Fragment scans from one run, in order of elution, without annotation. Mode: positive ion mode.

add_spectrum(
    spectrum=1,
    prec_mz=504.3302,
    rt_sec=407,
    mz_values=[85.1003, 89.0603, 113.1337, 117.0898, 133.0855, 144.0757, 155.0991, 177.1137, 183.2116, 199.1242, 221.1403, 459.2719, 501.3267, 501.3771, 501.8222, 502.3307, 502.3796, 504.3265],
    intensity_values=[276, 1718, 237, 194, 1379, 210, 311, 1088, 433, 303, 330, 223, 1345, 9502, 684, 516, 4978, 10000]
)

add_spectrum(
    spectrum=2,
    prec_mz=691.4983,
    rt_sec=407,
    mz_values=[87.0459, 89.0587, 133.0833, 184.0793, 221.1368, 270.3161, 271.2621, 301.2692, 469.3387, 501.3438, 652.4403, 675.4794, 687.4338, 687.9443, 688.4441, 688.5512, 688.8536, 688.9457, 689.3769, 689.4578, 689.4761, 689.9572, 691.4971],
    intensity_values=[52, 153, 278, 52, 54, 77, 61, 57, 59, 70, 52, 65, 231, 1212, 804, 129, 55, 362, 68, 217, 193, 72, 10000]
)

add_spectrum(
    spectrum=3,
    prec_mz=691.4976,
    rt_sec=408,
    mz_values=[89.0603, 133.0862, 175.0919, 177.1118, 228.1349, 237.1509, 291.1951, 315.2054, 333.2350, 385.2467, 687.4442, 687.9406, 688.4430, 688.9451, 689.4481, 691.4965],
    intensity_values=[143, 102, 57, 95, 78, 52, 66, 58, 65, 51, 162, 1667, 759, 347, 189, 10000]
)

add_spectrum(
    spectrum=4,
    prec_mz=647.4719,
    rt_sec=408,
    mz_values=[83.0852, 85.1027, 89.0594, 90.0624, 127.1438, 133.0852, 177.1107, 184.0714, 228.1440, 267.2145, 270.3155, 277.0937, 283.2506, 413.2707, 609.4063, 631.3864, 639.4025, 640.7009, 643.4171, 643.9175, 644.0029, 644.4200, 644.5247, 644.9230, 645.3732, 645.4611, 645.5123, 647.4695],
    intensity_values=[89, 84, 226, 76, 69, 288, 129, 133, 77, 76, 110, 69, 64, 70, 73, 62, 77, 69, 228, 2021, 82, 1259, 83, 458, 186, 334, 70, 10000]
)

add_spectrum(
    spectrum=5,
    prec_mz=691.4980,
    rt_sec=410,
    mz_values=[89.0589, 117.0916, 133.0834, 177.1144, 184.0783, 270.3095, 271.2633, 283.2614, 358.2228, 415.2253, 687.4402, 687.9413, 688.0362, 688.4404, 688.5552, 688.9380, 689.3697, 689.4435, 689.4863, 691.4952],
    intensity_values=[189, 91, 74, 122, 54, 85, 57, 174, 57, 61, 169, 1320, 57, 768, 50, 347, 71, 228, 246, 10000]
)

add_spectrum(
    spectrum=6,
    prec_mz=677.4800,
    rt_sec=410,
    mz_values=[85.1000, 89.0587, 107.0896, 133.0876, 166.0848, 177.1145, 184.0753, 221.1405, 284.2615, 301.2084, 595.4706, 673.9309, 674.4713, 675.3798, 675.4734, 677.4811],
    intensity_values=[84, 77, 56, 100, 52, 87, 58, 63, 57, 53, 64, 72, 74, 96, 125, 10000]
)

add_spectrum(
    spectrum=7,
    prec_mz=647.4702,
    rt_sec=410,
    mz_values=[85.1003, 87.0429, 89.0607, 113.1294, 133.0866, 134.0858, 177.1119, 225.1481, 239.2336, 270.3186, 283.2603, 377.2225, 409.2225, 427.3240, 471.3325, 639.4409, 639.9400, 643.4170, 643.9156, 644.3152, 644.4162, 644.9134, 645.4460, 647.4700],
    intensity_values=[65, 101, 372, 71, 229, 85, 255, 55, 54, 62, 184, 56, 50, 50, 51, 53, 68, 148, 2415, 53, 1461, 481, 237, 10000]
)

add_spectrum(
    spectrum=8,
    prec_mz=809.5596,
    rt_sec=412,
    mz_values=[133.0852, 805.5236, 805.6133, 806.6104, 807.5319, 809.5601],
    intensity_values=[64, 66, 156, 99, 66, 10000]
)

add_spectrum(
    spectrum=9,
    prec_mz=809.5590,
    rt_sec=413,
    mz_values=[805.5106, 805.6017, 806.0216, 806.5997, 807.4767, 807.5314, 809.5601],
    intensity_values=[104, 113, 52, 71, 90, 93, 10000]
)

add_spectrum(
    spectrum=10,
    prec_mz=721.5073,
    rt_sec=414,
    mz_values=[133.0836, 184.0723, 309.2808, 717.5479, 717.9629, 718.4694, 718.5553, 719.4290, 719.4938, 721.5078],
    intensity_values=[55, 52, 69, 61, 52, 66, 68, 123, 108, 10000]
)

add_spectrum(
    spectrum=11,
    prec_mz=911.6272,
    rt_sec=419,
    mz_values=[215.1254, 907.5922, 907.6762, 908.5984, 908.6683, 909.5131, 909.6008, 911.6277],
    intensity_values=[68, 675, 199, 384, 114, 58, 126, 10000]
)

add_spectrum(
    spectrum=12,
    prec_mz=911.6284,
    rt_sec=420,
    mz_values=[89.0613, 907.5953, 907.6787, 908.5993, 909.5944, 911.6284],
    intensity_values=[58, 553, 174, 360, 205, 10000]
)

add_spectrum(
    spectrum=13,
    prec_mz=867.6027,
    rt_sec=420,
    mz_values=[391.2464, 863.5734, 863.6500, 864.5728, 864.6567, 865.5816, 867.6024],
    intensity_values=[51, 413, 207, 308, 101, 211, 10000]
)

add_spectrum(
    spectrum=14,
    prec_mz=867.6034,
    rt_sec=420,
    mz_values=[863.5718, 863.6497, 864.5754, 864.6553, 865.4720, 865.5674, 867.6020],
    intensity_values=[431, 312, 309, 95, 52, 144, 10000]
)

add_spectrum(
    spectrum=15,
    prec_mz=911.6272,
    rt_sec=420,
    mz_values=[85.0673, 907.5931, 907.6707, 908.5940, 908.6878, 909.6024, 911.6277],
    intensity_values=[52, 669, 214, 492, 94, 122, 10000]
)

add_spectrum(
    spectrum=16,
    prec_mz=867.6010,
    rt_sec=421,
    mz_values=[863.5715, 863.6540, 864.5710, 864.6400, 865.5728, 865.6505, 867.6011],
    intensity_values=[343, 120, 335, 98, 205, 56, 10000]
)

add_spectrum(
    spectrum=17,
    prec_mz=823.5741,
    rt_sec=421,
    mz_values=[184.0768, 283.2563, 819.5385, 819.6244, 820.5484, 821.5554, 821.6136, 823.5758],
    intensity_values=[57, 52, 447, 92, 239, 128, 53, 10000]
)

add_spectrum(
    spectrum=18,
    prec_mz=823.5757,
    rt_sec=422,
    mz_values=[819.5441, 819.6263, 820.5462, 821.5430, 823.5755],
    intensity_values=[352, 115, 286, 147, 10000]
)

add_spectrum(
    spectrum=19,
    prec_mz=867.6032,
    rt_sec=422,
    mz_values=[89.0601, 863.5695, 863.6295, 864.5748, 864.6312, 865.5780, 867.6014],
    intensity_values=[51, 517, 154, 493, 136, 210, 10000]
)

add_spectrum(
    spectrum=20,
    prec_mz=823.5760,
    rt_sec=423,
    mz_values=[819.5438, 819.6192, 820.5461, 821.5590, 823.5750],
    intensity_values=[428, 171, 200, 185, 10000]
)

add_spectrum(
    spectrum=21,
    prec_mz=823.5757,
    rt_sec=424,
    mz_values=[819.5437, 819.6200, 820.5475, 820.6302, 821.5447, 823.5745],
    intensity_values=[472, 108, 364, 66, 166, 10000]
)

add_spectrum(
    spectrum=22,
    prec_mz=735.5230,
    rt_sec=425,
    mz_values=[283.2657, 307.2652, 731.4901, 732.4882, 732.5463, 733.4542, 733.4938, 735.5223],
    intensity_values=[59, 66, 126, 253, 57, 186, 130, 10000]
)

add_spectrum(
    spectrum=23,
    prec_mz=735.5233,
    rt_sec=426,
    mz_values=[133.0853, 309.2756, 731.4841, 732.4982, 732.5763, 733.4664, 735.5230],
    intensity_values=[55, 70, 77, 145, 58, 183, 10000]
)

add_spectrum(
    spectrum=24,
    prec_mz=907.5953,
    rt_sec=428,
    mz_values=[85.1024, 89.0607, 99.1162, 133.0833, 177.1099, 178.1179, 271.2593, 309.2796, 310.2794, 315.2891, 625.3525, 886.6287, 903.5952, 903.6486, 903.6867, 904.6573, 905.5509, 907.5958],
    intensity_values=[56, 60, 51, 93, 77, 51, 52, 106, 60, 91, 97, 75, 67, 87, 86, 108, 68, 10000]
)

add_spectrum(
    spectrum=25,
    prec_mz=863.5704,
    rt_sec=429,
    mz_values=[89.0589, 133.0860, 177.1121, 184.0715, 257.2442, 301.2756, 309.2756, 310.2870, 561.3461, 581.3077, 842.5859, 859.5283, 859.6111, 860.5380, 860.5814, 860.6342, 862.0280, 863.5707],
    intensity_values=[154, 152, 92, 63, 60, 55, 105, 83, 51, 126, 57, 51, 99, 54, 91, 145, 105, 10000]
)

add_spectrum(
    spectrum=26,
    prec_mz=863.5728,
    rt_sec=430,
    mz_values=[89.0589, 127.1487, 133.0847, 177.1152, 183.2137, 309.2802, 310.2782, 581.3177, 801.5690, 859.6208, 861.5163, 861.5672, 863.5702],
    intensity_values=[143, 93, 173, 71, 58, 119, 76, 104, 59, 99, 117, 95, 10000]
)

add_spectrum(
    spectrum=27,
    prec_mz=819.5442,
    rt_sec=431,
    mz_values=[89.0589, 133.0847, 177.1077, 183.2080, 184.0725, 215.1294, 257.2465, 279.1599, 285.2838, 307.2739, 309.2840, 537.3000, 757.5659, 758.5779, 799.5740, 801.5984, 815.5542, 816.5042, 817.0392, 817.5217, 817.6229, 819.5438],
    intensity_values=[150, 249, 123, 53, 65, 68, 53, 50, 56, 58, 109, 104, 58, 83, 51, 63, 123, 51, 54, 195, 58, 10000]
)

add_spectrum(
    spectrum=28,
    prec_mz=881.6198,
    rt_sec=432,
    mz_values=[89.0603, 121.1051, 129.0693, 155.0999, 184.0685, 199.1316, 309.2764, 310.2827, 508.3719, 623.4803, 819.5480, 820.5509, 825.5759, 877.5442, 877.6669, 878.0277, 878.5585, 878.6865, 879.5461, 881.6160],
    intensity_values=[145, 54, 51, 72, 60, 55, 574, 110, 51, 54, 96, 54, 52, 358, 161, 66, 365, 62, 258, 10000]
)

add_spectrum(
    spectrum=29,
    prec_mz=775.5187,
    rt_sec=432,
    mz_values=[85.1029, 89.0599, 133.0849, 175.0980, 177.1083, 184.0784, 199.1375, 215.1287, 255.2703, 283.2629, 285.2775, 309.2785, 310.2816, 315.2924, 469.3313, 493.2672, 539.3090, 713.5438, 754.5236, 757.5538, 771.9579, 772.4637, 772.5187, 772.5955, 772.9585, 773.2194, 773.4700, 775.5172],
    intensity_values=[83, 65, 180, 87, 172, 65, 72, 77, 67, 93, 95, 286, 106, 67, 80, 101, 65, 82, 100, 144, 70, 221, 126, 83, 231, 70, 262, 10000]
)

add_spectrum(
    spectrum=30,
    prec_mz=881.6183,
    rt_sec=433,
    mz_values=[89.0600, 133.0876, 283.2718, 309.2782, 819.5573, 820.5450, 877.5500, 877.6363, 877.6679, 878.5436, 878.6548, 879.5424, 879.6072, 879.6834, 881.6182],
    intensity_values=[80, 64, 58, 294, 52, 51, 313, 125, 180, 159, 62, 174, 171, 55, 10000]
)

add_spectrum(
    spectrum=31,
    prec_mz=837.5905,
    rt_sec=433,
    mz_values=[89.0615, 133.0864, 199.1360, 251.1373, 275.2339, 309.2812, 599.3766, 653.4404, 752.2919, 775.5091, 833.4774, 833.5250, 833.6420, 834.0378, 834.4804, 834.5278, 834.6342, 834.9650, 835.1926, 835.4150, 835.5149, 835.5588, 837.5920],
    intensity_values=[65, 60, 67, 52, 52, 174, 54, 52, 54, 98, 198, 283, 130, 80, 168, 460, 113, 81, 54, 75, 245, 189, 10000]
)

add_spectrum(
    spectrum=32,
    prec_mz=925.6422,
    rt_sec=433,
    mz_values=[89.0587, 189.1138, 215.1341, 285.1696, 305.1605, 309.2776, 310.2832, 531.3097, 549.4029, 863.5847, 864.5751, 921.5642, 921.6852, 922.0254, 922.1024, 922.5126, 922.5692, 922.7103, 923.5885, 925.6443],
    intensity_values=[128, 58, 53, 63, 58, 281, 60, 56, 61, 69, 56, 344, 280, 58, 51, 59, 219, 96, 115, 10000]
)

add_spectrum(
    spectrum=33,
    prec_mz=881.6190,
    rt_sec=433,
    mz_values=[85.0995, 133.0867, 139.1171, 177.1159, 189.1119, 309.2774, 321.2412, 623.4825, 877.5424, 877.6702, 878.5596, 878.6674, 879.0490, 879.5608, 879.5818, 881.6172],
    intensity_values=[93, 64, 53, 63, 70, 167, 53, 69, 217, 86, 233, 111, 52, 130, 130, 10000]
)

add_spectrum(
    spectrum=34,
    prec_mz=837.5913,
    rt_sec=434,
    mz_values=[89.0593, 133.0840, 309.2792, 833.5281, 833.6291, 834.5356, 834.6011, 835.5187, 835.5803, 837.5908],
    intensity_values=[102, 73, 183, 206, 77, 174, 61, 161, 196, 10000]
)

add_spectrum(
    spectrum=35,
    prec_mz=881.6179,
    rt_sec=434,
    mz_values=[309.2767, 877.4996, 877.5519, 877.6435, 878.5629, 878.6848, 879.0456, 879.5548, 881.6182],
    intensity_values=[119, 74, 114, 51, 121, 59, 73, 171, 10000]
)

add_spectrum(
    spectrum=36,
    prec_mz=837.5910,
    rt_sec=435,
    mz_values=[272.2643, 283.2580, 309.2784, 311.2897, 833.4707, 833.5185, 833.6421, 834.0293, 834.4902, 834.6338, 835.5641, 837.5915],
    intensity_values=[56, 89, 55, 59, 83, 126, 134, 101, 82, 54, 158, 10000]
)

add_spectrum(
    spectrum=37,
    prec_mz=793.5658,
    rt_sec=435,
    mz_values=[155.0986, 209.1214, 283.2619, 309.2792, 369.2010, 789.5013, 789.6121, 790.0242, 790.4550, 790.5205, 790.5971, 791.0146, 791.4819, 791.5397, 793.5652],
    intensity_values=[69, 50, 71, 215, 50, 183, 186, 115, 83, 149, 71, 71, 144, 123, 10000]
)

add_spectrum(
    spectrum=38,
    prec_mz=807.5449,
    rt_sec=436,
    mz_values=[133.0850, 184.0718, 283.2606, 284.2660, 551.3051, 803.5026, 803.5953, 804.5100, 804.5939, 805.0105, 805.5331, 806.0068, 807.5457],
    intensity_values=[56, 107, 97, 76, 90, 77, 210, 304, 98, 168, 157, 51, 10000]
)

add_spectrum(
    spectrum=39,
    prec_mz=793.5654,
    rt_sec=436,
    mz_values=[89.0565, 177.1122, 215.1363, 283.2621, 309.2775, 789.5061, 789.6090, 790.0126, 790.4422, 790.5020, 790.6158, 791.4626, 791.5229, 791.5672, 793.5639],
    intensity_values=[58, 91, 96, 67, 207, 160, 99, 126, 70, 118, 74, 61, 130, 70, 10000]
)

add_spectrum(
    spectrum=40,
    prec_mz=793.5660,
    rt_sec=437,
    mz_values=[177.1088, 283.2643, 307.2647, 789.4296, 789.5087, 789.6139, 790.0020, 790.4570, 790.4847, 791.4454, 791.5101, 793.5651],
    intensity_values=[70, 60, 50, 87, 118, 70, 60, 64, 71, 87, 136, 10000]
)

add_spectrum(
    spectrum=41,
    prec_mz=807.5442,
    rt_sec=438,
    mz_values=[133.0844, 134.0871, 184.0731, 199.1324, 283.2630, 284.2631, 307.2650, 309.2855, 551.3048, 803.4721, 803.5900, 804.5118, 804.6287, 805.0142, 805.5305, 805.6087, 806.0167, 807.5446],
    intensity_values=[116, 56, 213, 62, 126, 125, 63, 94, 179, 96, 144, 639, 52, 433, 264, 60, 110, 10000]
)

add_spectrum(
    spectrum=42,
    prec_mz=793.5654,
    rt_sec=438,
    mz_values=[133.0872, 215.1287, 283.2590, 309.2802, 789.4348, 789.5023, 789.6065, 790.0106, 790.5009, 790.6039, 791.5119, 791.6187, 793.5649],
    intensity_values=[94, 131, 51, 135, 67, 141, 135, 117, 65, 113, 105, 55, 10000]
)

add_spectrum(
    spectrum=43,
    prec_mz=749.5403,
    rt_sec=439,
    mz_values=[83.0853, 89.0582, 133.0844, 177.1101, 184.0741, 215.0885, 215.1273, 253.1513, 255.2330, 283.2606, 309.2731, 311.2955, 725.4325, 745.4828, 745.9902, 746.4194, 746.4792, 746.5995, 746.9532, 747.4657, 747.5259, 749.5380],
    intensity_values=[50, 61, 98, 60, 51, 59, 96, 65, 50, 93, 97, 68, 52, 78, 151, 67, 90, 62, 71, 148, 142, 10000]
)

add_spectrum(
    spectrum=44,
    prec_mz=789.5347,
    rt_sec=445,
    mz_values=[89.0587, 99.1170, 177.1090, 309.2800, 310.2839, 311.2940, 507.2729, 785.5729, 786.5929, 789.5338],
    intensity_values=[55, 88, 69, 199, 139, 65, 105, 129, 66, 10000]
)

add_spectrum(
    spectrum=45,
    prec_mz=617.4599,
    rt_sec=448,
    mz_values=[89.0577, 133.0870, 215.1264, 233.1724, 243.9413, 245.9345, 247.9345, 267.9395, 287.9456, 289.9456, 309.2771, 311.2968, 311.9522, 312.2976, 331.9509, 351.9596, 393.9711, 413.9784, 455.9912, 475.9933, 477.9905, 540.0075, 558.0112, 613.4302, 613.9054, 614.4327, 615.4353, 617.4611],
    intensity_values=[174, 346, 366, 144, 212, 254, 161, 159, 168, 176, 544, 579, 161, 279, 149, 182, 212, 218, 144, 191, 300, 695, 202, 193, 226, 3071, 900, 10000]
)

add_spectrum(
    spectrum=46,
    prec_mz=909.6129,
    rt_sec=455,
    mz_values=[137.0965, 171.1036, 309.2849, 311.2885, 312.2956, 447.2868, 625.3515, 626.3171, 905.5751, 905.7086, 906.1711, 906.5833, 906.6771, 907.5912, 908.0809, 909.6138],
    intensity_values=[50, 55, 65, 93, 122, 72, 91, 59, 111, 73, 71, 110, 71, 236, 140, 10000]
)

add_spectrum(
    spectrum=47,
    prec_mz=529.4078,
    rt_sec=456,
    mz_values=[89.0615, 133.0879, 177.1143, 227.1284, 245.1335, 311.2893, 509.3839, 521.3521, 525.3785, 526.3770, 526.8603, 527.3811, 529.4075],
    intensity_values=[112, 74, 78, 91, 66, 155, 81, 56, 74, 2671, 144, 897, 10000]
)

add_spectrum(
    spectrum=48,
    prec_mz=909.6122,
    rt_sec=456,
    mz_values=[187.1284, 227.1194, 249.1569, 283.2625, 309.2751, 311.2953, 312.2963, 437.3232, 523.3631, 625.3416, 803.0361, 905.5429, 905.6027, 905.6564, 906.0683, 906.4809, 906.6069, 906.6661, 907.5167, 907.5779, 908.0742, 909.6138],
    intensity_values=[51, 68, 54, 52, 94, 113, 91, 59, 100, 58, 51, 100, 171, 123, 80, 56, 100, 56, 71, 298, 258, 10000]
)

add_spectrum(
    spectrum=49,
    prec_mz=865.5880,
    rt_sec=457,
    mz_values=[89.0583, 91.0522, 133.0848, 177.1154, 206.0717, 215.1277, 227.1277, 229.1425, 229.1833, 281.1116, 309.2802, 311.2915, 312.2841, 422.7226, 437.3253, 482.9865, 496.3661, 581.3165, 827.5380, 861.5576, 861.6199, 862.5468, 862.6271, 863.5479, 863.8721, 864.0544, 865.5859],
    intensity_values=[73, 58, 66, 79, 55, 74, 63, 51, 55, 68, 132, 59, 64, 52, 68, 60, 79, 93, 52, 117, 102, 259, 130, 1080, 56, 800, 10000]
)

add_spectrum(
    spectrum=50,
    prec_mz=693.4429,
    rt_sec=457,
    mz_values=[89.0585, 132.0243, 133.0859, 177.1116, 184.0707, 221.1342, 225.1358, 265.1630, 271.1495, 271.2649, 283.2595, 309.2832, 311.2918, 312.2958, 321.2386, 377.2335, 441.2646, 529.3238, 539.2843, 682.4511, 689.4786, 689.9199, 690.3790, 690.4912, 690.9523, 691.4639, 691.9206, 693.4421],
    intensity_values=[886, 172, 667, 424, 295, 191, 176, 219, 210, 262, 172, 462, 2844, 815, 286, 248, 176, 191, 176, 343, 1353, 224, 176, 3606, 739, 2158, 253, 10000]
)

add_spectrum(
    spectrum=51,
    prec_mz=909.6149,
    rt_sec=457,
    mz_values=[87.0421, 121.0740, 145.0935, 164.1466, 167.1046, 184.0746, 215.1273, 283.2644, 309.2780, 310.2810, 311.2926, 312.2905, 483.4159, 625.3442, 626.3691, 741.9237, 806.5144, 835.4802, 905.0366, 905.5833, 905.6050, 906.0474, 906.5308, 906.5846, 906.6417, 907.5964, 908.0740, 909.6154],
    intensity_values=[74, 56, 56, 66, 56, 107, 88, 154, 165, 78, 126, 77, 77, 194, 59, 61, 61, 59, 67, 240, 251, 90, 88, 181, 131, 357, 136, 10000]
)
